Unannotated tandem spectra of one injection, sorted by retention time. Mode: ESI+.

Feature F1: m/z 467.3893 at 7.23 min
69.0705/0.44 81.0703/0.62 95.0859/0.86 107.0858/0.59 109.1014/1.00
121.1013/0.54 133.1011/0.43 135.1168/0.46 147.1167/0.47 159.1166/0.35

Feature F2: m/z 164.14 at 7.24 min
63.9301/0.02 72.9377/0.22 90.9481/0.09 99.9483/0.02 107.0858/0.02
113.9639/0.78 131.9742/0.25 133.9537/0.02 137.0958/0.03 164.1433/1.00

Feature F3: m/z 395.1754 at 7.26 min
57.0705/0.04 69.0704/0.03 81.0704/0.04 95.0858/0.04 98.0967/1.00
99.1000/0.04 109.1012/0.03 182.1539/0.18 311.1170/0.55 312.1199/0.05

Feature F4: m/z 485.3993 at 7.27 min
69.0705/0.59 81.0703/0.71 95.0858/1.00 107.0858/0.62 109.1015/1.00
121.1013/0.65 123.1167/0.44 135.1169/0.68 147.1168/0.40 149.1323/0.41

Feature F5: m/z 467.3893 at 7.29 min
67.0548/0.38 69.0704/0.60 81.0703/0.55 83.0860/0.40 95.0858/0.72
107.0857/0.46 109.1014/1.00 121.1012/0.47 135.1168/0.35 147.1167/0.34

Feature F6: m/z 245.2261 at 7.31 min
95.0858/0.39 109.1014/0.41 121.1012/0.29 135.1168/0.29 149.1324/0.33
161.1323/0.31 163.1479/0.45 175.1480/0.50 189.1636/0.56 245.2261/1.00

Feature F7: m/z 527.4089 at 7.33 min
69.0705/1.00 83.0861/0.54 89.0601/0.70 95.0859/0.47 97.1015/0.38
107.0857/0.40 109.1015/0.47 119.0858/0.34 121.1013/0.65 135.1169/0.32

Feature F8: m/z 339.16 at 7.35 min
159.0111/0.23 171.0109/0.22 172.9902/0.19 176.9853/0.51 185.0272/0.20
187.0059/0.33 189.0057/0.22 191.0009/1.00 205.0166/0.28 227.0369/0.20

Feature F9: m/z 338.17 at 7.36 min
157.0157/0.21 167.0363/0.18 169.0157/0.19 170.9949/0.18 174.9900/0.50
176.9852/0.23 185.0106/0.33 189.0055/1.00 191.0007/0.48 203.0211/0.25

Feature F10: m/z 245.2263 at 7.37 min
95.0860/0.45 109.1015/0.36 121.1014/0.40 133.1013/0.43 147.1168/0.41
161.1325/0.44 163.1481/0.38 175.1483/0.45 189.1638/0.43 245.2264/1.00

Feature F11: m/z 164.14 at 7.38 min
72.9378/0.20 81.0705/0.02 90.9482/0.09 107.0859/0.03 113.9640/0.77
131.9744/0.23 133.9537/0.02 137.0963/0.02 140.9845/0.03 164.1435/1.00

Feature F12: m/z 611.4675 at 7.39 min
67.0548/0.73 81.0703/1.00 93.0703/0.62 95.0859/0.93 107.0859/0.54
109.1013/0.56 119.0857/0.57 121.1011/0.51 133.1011/0.55 159.1167/0.48

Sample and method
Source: Euphorbiaceae
Instrument: Q-Exactive Plus
Preparation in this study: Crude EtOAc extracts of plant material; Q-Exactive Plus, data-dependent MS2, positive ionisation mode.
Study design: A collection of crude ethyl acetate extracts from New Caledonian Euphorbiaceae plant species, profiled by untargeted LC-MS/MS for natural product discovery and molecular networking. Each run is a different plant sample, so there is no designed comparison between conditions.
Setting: New Caledonia
Extract: ethyl acetate
Material: plant crude extract
Method: Q-Exactive Plus, ddMS2, positive mode
Data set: New Caledonian Euphorbiaceae part1
Accession: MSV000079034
